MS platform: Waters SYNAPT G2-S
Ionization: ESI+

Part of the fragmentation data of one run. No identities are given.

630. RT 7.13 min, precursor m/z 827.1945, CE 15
84.0821 51
482.4258 70
622.0107 56
631.2154 100
667.4985 59
727.7805 68
728.8768 56
736.3528 49
762.9457 48
763.2327 51
774.1912 56
778.9796 53
782.3024 48
785.7670 60
786.2358 66
806.0489 74
807.0112 60
827.1937 87

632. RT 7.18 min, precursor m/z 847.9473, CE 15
112.9723 33
115.9325 36
150.1674 71
178.1279 27
793.5703 51
813.7946 33
814.7187 66
816.9904 51
817.6632 30
818.2635 28
823.6117 100
826.7313 30
835.4397 41
838.1723 27
839.0746 34
839.3928 47
840.5764 48
841.7806 38

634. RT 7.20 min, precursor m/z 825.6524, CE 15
84.0462 28
240.0969 24
378.7003 35
463.5389 32
499.2549 36
667.1631 100
668.8488 33
725.9711 37
755.7565 35
772.8334 28
780.4282 26
795.5068 26
796.3449 90
802.7890 100
808.8342 27
814.1188 31
814.1623 32
816.2391 34

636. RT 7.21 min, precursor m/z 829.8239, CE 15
120.0791 50
129.1019 55
136.0757 56
240.1311 60
331.1382 60
471.2896 59
489.7540 70
645.6819 63
667.8380 57
715.3534 70
719.1252 59
721.4025 73
770.7438 57
777.2047 100
780.4189 55
786.3926 64
794.0704 81
803.1760 59

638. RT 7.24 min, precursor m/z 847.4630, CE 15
73.9001 32
74.0683 39
76.9406 34
78.8943 43
84.0602 47
138.0472 100
727.2496 31
778.6801 50
792.5246 73
803.7587 37
814.4385 44
816.5554 41
831.7286 31
832.2958 35
835.7872 74
836.3842 36
841.4355 38
842.9669 99

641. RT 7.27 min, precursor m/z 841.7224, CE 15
70.0658 62
84.0812 55
120.0847 78
536.8330 56
550.7122 49
591.5654 74
640.5109 97
672.0604 86
742.7078 45
773.6555 100
773.7386 46
777.0583 56
787.2599 62
791.7523 85
795.3871 55
812.0795 69
818.9166 72
837.8728 46

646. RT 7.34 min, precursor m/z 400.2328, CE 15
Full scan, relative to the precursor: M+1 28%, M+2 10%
67.0525 2
72.9968 1
79.0555 1
88.0217 8
146.0114 4
148.0048 1
158.1792 1
211.1327 1
241.1206 1
251.1282 1
252.1198 1
252.7209 1
270.8529 1
271.9209 1
326.1221 1
345.2261 2
353.1042 1
400.2315 100

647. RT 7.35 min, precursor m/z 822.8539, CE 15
84.0455 71
120.0799 45
130.0651 43
159.0903 40
239.1464 38
315.1792 42
667.8318 82
674.3811 47
694.8417 49
725.7571 64
729.6970 100
734.4097 38
788.3640 39
792.3818 56
800.1047 46
801.0147 45
801.6367 60
807.1512 54

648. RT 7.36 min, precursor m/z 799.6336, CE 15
84.0443 46
115.0873 45
217.1457 38
225.1684 40
310.1775 45
322.1557 61
379.2335 52
555.2963 38
569.9387 51
573.7878 37
602.3116 44
663.1300 100
670.0234 42
675.4837 38
689.2027 50
689.8391 38
696.9698 61
740.0706 40

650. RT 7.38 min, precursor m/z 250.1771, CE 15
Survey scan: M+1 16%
59.0363 100
64.0555 49
75.0317 52
75.9275 67
77.0282 45
81.0577 55
83.8946 81
83.9951 68
87.9964 60
99.1153 64
116.9891 82
123.8806 55
132.9040 64
161.8098 77
186.0159 67
209.9852 54
216.9284 72
238.2650 53

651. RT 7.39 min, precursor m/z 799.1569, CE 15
84.0808 49
86.0967 71
129.1001 51
157.0563 52
293.1617 51
295.2386 50
325.1508 49
397.7184 57
411.2559 55
621.1669 66
625.4819 74
681.5070 50
742.4155 66
752.4415 100
758.4318 53
763.8820 90
766.6893 77
773.8942 49

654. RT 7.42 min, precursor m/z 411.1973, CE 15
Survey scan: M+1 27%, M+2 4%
152.9997 39
183.1160 56
229.0797 57
229.8793 38
252.1866 39
254.7454 39
291.7648 34
294.1657 34
301.1449 39
312.8108 100
316.9966 36
350.7216 46
352.7555 31
365.0977 39
367.2077 44
371.1695 38
376.9738 33
400.0602 43

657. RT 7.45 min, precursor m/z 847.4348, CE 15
110.0698 38
451.3230 100
633.6616 34
762.3178 51
764.6851 36
777.8012 68
779.0369 39
783.7468 90
788.5475 49
802.8495 77
806.8246 36
814.2479 39
825.0476 34
832.8221 49
835.9808 76
838.6661 41
841.2346 59
845.1719 42

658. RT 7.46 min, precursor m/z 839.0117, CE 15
83.0623 37
340.9045 35
484.2931 47
585.9963 41
609.1820 34
616.6827 42
644.8397 62
655.6053 44
683.2882 34
715.1525 61
729.4113 39
729.5220 100
764.1584 44
780.4126 66
789.7462 58
812.1786 39
835.7883 36
836.4576 36

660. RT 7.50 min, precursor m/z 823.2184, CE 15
233.1329 77
497.2665 62
506.7466 77
577.3240 89
584.3295 72
594.7930 80
646.0249 59
660.0811 100
671.2397 63
687.3787 64
695.8907 68
727.8143 67
749.6232 60
768.2317 69
770.5701 91
781.0537 65
781.7336 69
788.3776 65

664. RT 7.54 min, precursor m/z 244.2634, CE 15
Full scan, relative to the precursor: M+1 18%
92.0551 10
113.9703 12
114.1374 14
118.9761 21
129.1172 11
130.8979 29
149.0590 14
151.0782 14
161.1357 14
162.1309 20
167.0837 22
186.8252 23
191.0034 19
195.0876 12
218.0946 14
226.2525 34
232.9272 18
244.2662 100

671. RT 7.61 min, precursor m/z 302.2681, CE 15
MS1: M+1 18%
78.9316 70
100.9542 50
116.0690 57
117.0724 98
119.9946 95
122.0953 75
143.8940 70
153.9017 48
161.1905 65
186.0483 100
187.0072 65
209.8765 52
210.1387 93
226.7883 68
240.2667 60
246.8925 52
268.8698 85
286.1949 60

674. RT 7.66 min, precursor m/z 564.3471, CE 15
50.9823 2
57.9782 2
67.0269 2
72.1003 8
75.8993 3
89.0501 5
128.1492 16
138.0120 5
144.8593 6
180.8454 2
245.0867 2
285.7212 2
332.7020 2
336.8983 2
338.0520 5
438.2385 3
547.1609 4
564.3452 100

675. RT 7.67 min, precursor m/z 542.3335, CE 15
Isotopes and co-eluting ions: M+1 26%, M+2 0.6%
100.9934 1
135.9853 1
180.1028 2
203.1643 1
213.1106 2
213.1178 3
313.0697 2
327.7563 1
344.2096 2
406.2201 1
432.1331 1
437.3910 2
441.4622 3
453.4309 2
517.3572 3
524.1522 1
539.5297 1
542.3326 100

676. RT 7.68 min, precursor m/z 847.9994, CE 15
86.0983 40
117.9742 33
187.1449 37
228.1331 38
345.1756 40
711.3995 39
747.9212 34
763.3382 85
777.1771 35
784.4903 100
791.4947 58
796.7393 33
801.7392 54
802.7084 61
803.2527 88
825.7582 45
825.7817 65
845.4350 70

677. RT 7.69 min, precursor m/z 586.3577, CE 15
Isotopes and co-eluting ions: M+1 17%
125.0008 12
155.0663 8
184.0732 9
198.9757 16
212.9937 16
313.1240 6
331.0954 7
374.2224 10
410.3149 7
462.4507 6
484.8061 6
486.2731 7
554.4008 9
565.0129 10
565.3405 14
572.7253 6
586.3508 78
586.3628 100

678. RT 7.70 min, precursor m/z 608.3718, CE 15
136.0236 5
174.1241 38
184.8855 6
201.0833 5
223.9139 9
228.0424 4
238.1244 4
247.0450 4
276.8979 4
313.9458 4
466.1277 4
488.9620 6
528.6302 4
559.6976 3
571.1245 5
584.8367 4
601.5399 5
608.3748 100

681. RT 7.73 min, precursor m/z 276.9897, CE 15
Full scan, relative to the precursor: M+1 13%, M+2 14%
55.0531 47
67.0196 32
96.1155 98
111.9665 65
128.0631 34
131.0467 51
134.0734 27
136.9869 22
150.9122 35
156.8911 42
167.0381 24
173.0529 56
174.0570 41
174.1060 40
196.8610 39
201.0461 100
202.0517 24
256.7614 26

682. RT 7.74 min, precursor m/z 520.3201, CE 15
105.0706 5
176.9172 31
189.0697 5
191.1273 3
239.1467 4
320.8158 4
330.3261 6
345.1936 3
405.7437 4
418.0005 4
420.8606 4
424.4193 4
476.2925 5
491.2807 6
504.6581 3
507.4932 6
507.8542 7
520.3188 100

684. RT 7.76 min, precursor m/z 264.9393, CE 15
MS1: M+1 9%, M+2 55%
69.0687 60
103.0536 43
110.0685 40
133.1010 33
133.1057 63
149.0989 60
151.9199 38
154.8933 60
156.8946 52
157.8880 34
158.0748 74
165.9397 100
171.1099 34
172.9921 48
184.0602 55
185.9735 42
192.0074 32
193.0902 35

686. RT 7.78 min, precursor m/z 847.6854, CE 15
51.8962 30
53.9839 40
68.9009 35
123.0900 28
130.9274 58
271.9024 30
799.7141 51
799.9068 30
817.4008 28
817.9632 60
823.5045 40
824.9387 38
826.9843 29
831.7815 100
839.1839 30
840.1010 37
842.8517 33
845.5422 57

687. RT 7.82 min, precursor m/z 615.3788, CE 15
104.9490 1
122.9256 2
299.1407 1
319.1619 1
426.1995 1
468.9848 1
498.1504 7
499.1495 5
499.3555 1
523.0792 1
538.2567 1
557.1658 13
558.1714 2
561.0746 1
569.6462 1
569.6827 2
612.4998 1
615.3791 100

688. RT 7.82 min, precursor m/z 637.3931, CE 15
355.8186 1
389.7227 2
447.2854 1
459.8012 1
505.2912 1
542.5166 1
551.5792 1
561.8547 2
564.6987 2
571.0184 1
571.3647 2
584.0153 3
586.1797 1
587.9891 3
594.5319 1
596.3341 1
603.3719 2
637.3975 100

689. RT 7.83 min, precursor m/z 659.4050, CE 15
177.0911 3
369.1509 6
375.2351 3
417.1189 4
447.6776 3
464.1054 4
505.8020 4
510.2703 4
575.3041 4
591.0580 4
595.7902 10
617.1744 5
632.2883 5
632.7906 4
642.6362 8
643.3136 3
646.9729 4
659.4076 100

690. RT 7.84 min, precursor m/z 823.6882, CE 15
84.0468 41
86.0960 100
169.0924 41
238.1277 41
517.2496 46
621.9288 54
625.0001 71
660.0760 56
669.9626 51
685.3347 52
688.8295 42
749.2345 64
757.1545 46
767.7340 59
776.9362 55
777.3174 45
780.9193 43
820.1209 52

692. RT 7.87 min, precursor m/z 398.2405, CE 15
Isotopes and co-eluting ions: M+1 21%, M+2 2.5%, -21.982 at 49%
398.2409 100

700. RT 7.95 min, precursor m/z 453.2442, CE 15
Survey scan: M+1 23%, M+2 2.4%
89.0632 3
139.0306 8
158.9543 4
160.9730 6
175.0612 6
191.1303 5
207.9970 5
315.0108 6
330.9004 8
347.0642 5
377.7242 4
391.1450 4
398.3006 5
413.2684 8
414.2635 4
429.4905 6
441.4763 5
453.2420 100

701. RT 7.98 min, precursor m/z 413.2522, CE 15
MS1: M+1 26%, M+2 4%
116.0125 46
135.0802 52
148.0008 64
175.1508 94
189.0211 89
219.0386 58
234.9707 58
254.9426 67
277.8015 56
297.2206 100
298.7542 47
319.8710 50
324.2276 61
336.1572 67
344.7921 44
359.2621 53
373.7802 72
385.1198 56

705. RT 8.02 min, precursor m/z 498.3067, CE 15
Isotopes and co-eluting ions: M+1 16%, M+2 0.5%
166.0905 1
213.0121 1
289.2832 2
299.1802 1
303.8824 1
310.7976 1
323.1256 1
345.1681 1
351.9766 1
357.4071 1
373.2182 1
395.9580 1
412.1342 1
434.4906 1
477.3375 1
481.9357 1
491.6650 1
498.3061 100

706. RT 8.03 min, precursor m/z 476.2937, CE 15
161.9258 1
184.9963 2
201.0820 1
227.1109 1
251.0448 1
285.7746 1
285.9668 1
303.3414 1
316.1212 2
318.8216 1
357.2231 1
396.4008 1
401.3037 1
419.1954 1
435.9392 1
445.3376 1
471.4306 2
476.2938 100

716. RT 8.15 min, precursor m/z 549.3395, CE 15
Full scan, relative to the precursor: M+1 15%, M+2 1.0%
70.9414 1
97.9211 1
125.0362 1
218.1906 1
246.8247 1
299.2972 1
513.3068 1
549.3403 100

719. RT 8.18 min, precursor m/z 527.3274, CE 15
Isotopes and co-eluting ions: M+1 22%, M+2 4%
527.0738 1
527.3273 100
527.3680 1
527.5498 1

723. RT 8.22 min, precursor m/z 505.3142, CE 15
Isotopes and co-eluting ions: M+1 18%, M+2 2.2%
89.0607 1
505.3155 100

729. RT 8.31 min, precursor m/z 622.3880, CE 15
530.3154 1
602.3823 1
622.3869 100

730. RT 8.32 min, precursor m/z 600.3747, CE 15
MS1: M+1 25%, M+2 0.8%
578.6868 1
600.3746 100

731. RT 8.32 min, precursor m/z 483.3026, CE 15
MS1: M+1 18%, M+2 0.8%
132.9795 1
133.0856 1
158.1050 1
241.1202 1
257.8436 1
264.1956 1
283.7479 1
378.3263 1
388.9780 1
397.2414 1
416.2659 1
422.3157 1
448.2113 1
454.7535 1
472.2623 1
474.1817 1
475.8744 1
483.3015 100

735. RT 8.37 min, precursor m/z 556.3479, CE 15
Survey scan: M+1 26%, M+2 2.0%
341.0382 2
534.6563 1
556.3492 100

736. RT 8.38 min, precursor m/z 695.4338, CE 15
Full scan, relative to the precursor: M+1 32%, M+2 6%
694.4460 1
694.9264 1
695.4341 100
695.4912 1
695.7632 5

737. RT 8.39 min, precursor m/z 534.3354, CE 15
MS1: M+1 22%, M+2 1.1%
475.2384 1
475.2514 1
534.3350 100

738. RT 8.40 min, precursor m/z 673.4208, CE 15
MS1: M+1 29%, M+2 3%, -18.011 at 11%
672.4033 1
673.4214 100
673.4628 1
673.4897 1

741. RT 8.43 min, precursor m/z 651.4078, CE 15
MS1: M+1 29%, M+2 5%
651.4083 100
651.7382 4

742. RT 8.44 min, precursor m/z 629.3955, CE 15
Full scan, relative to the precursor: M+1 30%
628.3857 2
629.3953 100
629.8615 1

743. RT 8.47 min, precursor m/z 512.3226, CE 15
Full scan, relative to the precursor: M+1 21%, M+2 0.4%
184.8675 1
457.2300 2
457.2389 1
512.3224 100

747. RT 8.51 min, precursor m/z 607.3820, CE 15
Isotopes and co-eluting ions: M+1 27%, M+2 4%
542.3201 1
607.3824 100

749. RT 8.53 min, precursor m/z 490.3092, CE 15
86.0980 1
104.1078 2
184.0758 3
247.0607 1
298.8866 1
364.9004 1
373.3138 1
383.3263 1
390.4141 1
391.2343 1
399.0747 1
448.5344 1
458.4355 1
462.8850 1
468.9586 1
483.2876 1
488.7407 1
490.3098 100

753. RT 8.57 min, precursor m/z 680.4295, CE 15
679.4562 6
680.4291 100
680.4733 2
680.7490 3

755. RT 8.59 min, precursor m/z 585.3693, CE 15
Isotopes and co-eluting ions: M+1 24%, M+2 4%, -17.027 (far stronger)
89.0599 1
585.3704 100

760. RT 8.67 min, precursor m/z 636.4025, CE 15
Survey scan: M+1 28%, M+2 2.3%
635.4293 2
636.4028 100
636.4443 1
636.6439 1
636.7265 7

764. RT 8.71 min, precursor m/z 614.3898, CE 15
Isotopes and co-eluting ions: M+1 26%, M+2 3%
614.3899 100

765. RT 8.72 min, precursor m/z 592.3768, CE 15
533.2640 1
573.3527 1
592.3768 100

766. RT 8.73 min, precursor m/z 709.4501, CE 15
709.4495 100
709.7769 1

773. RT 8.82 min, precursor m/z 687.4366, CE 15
685.7693 1
687.4363 100

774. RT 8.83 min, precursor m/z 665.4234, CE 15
665.4236 100

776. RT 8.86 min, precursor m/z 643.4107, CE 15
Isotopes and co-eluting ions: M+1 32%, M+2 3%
642.0523 1
642.7258 1
643.4106 100

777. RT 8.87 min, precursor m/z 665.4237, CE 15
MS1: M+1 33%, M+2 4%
194.1938 1
665.4241 100

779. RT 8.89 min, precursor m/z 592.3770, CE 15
103.0788 2
199.0272 2
241.1411 1
284.3205 1
335.1968 1
342.2248 2
351.6812 2
439.1852 1
446.2169 1
489.2943 3
496.2286 2
498.2464 2
530.8145 2
569.3425 1
572.9003 1
585.7396 2
588.4561 2
592.3763 100

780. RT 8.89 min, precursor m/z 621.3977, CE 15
621.3977 100
621.4342 1
621.5892 1

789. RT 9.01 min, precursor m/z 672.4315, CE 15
651.7358 1
672.4313 100

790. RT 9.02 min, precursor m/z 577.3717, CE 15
478.2779 1
539.3263 1
572.1008 1
577.3734 100

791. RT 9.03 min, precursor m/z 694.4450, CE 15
675.7475 1
694.4448 100

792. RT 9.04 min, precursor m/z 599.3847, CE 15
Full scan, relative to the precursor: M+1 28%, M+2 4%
89.0606 1
104.1065 1
184.0743 1
485.2629 1
522.5836 1
581.2770 1
597.7098 1
599.3840 100

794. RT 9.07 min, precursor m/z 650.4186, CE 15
639.5596 1
650.4184 100

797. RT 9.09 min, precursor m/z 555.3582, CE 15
89.0602 1
425.2242 1
503.9676 1
523.2731 1
544.3324 1
553.6756 1
555.3587 100

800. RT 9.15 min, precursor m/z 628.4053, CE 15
536.9251 1
552.3168 1
593.6853 1
628.4050 100

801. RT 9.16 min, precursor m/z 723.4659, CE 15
177.1142 1
184.0739 1
199.0919 1
291.2334 1
315.1809 1
691.5066 1
694.2008 1
700.5324 1
702.6066 1
705.3376 1
705.4362 1
708.0401 1
709.4283 1
709.4460 1
712.7751 1
717.1001 1
718.4396 1
723.4665 100

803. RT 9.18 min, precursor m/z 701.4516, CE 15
184.0734 1
680.4182 1
680.7548 1
690.9299 1
698.2309 1
701.4528 100

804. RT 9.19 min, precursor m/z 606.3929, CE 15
596.8688 1
606.3932 100

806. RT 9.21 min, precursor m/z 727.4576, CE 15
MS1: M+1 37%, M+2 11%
641.3476 2
642.3513 1
727.4580 100

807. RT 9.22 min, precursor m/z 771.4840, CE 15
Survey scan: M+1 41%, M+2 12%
685.3742 1
771.4832 100
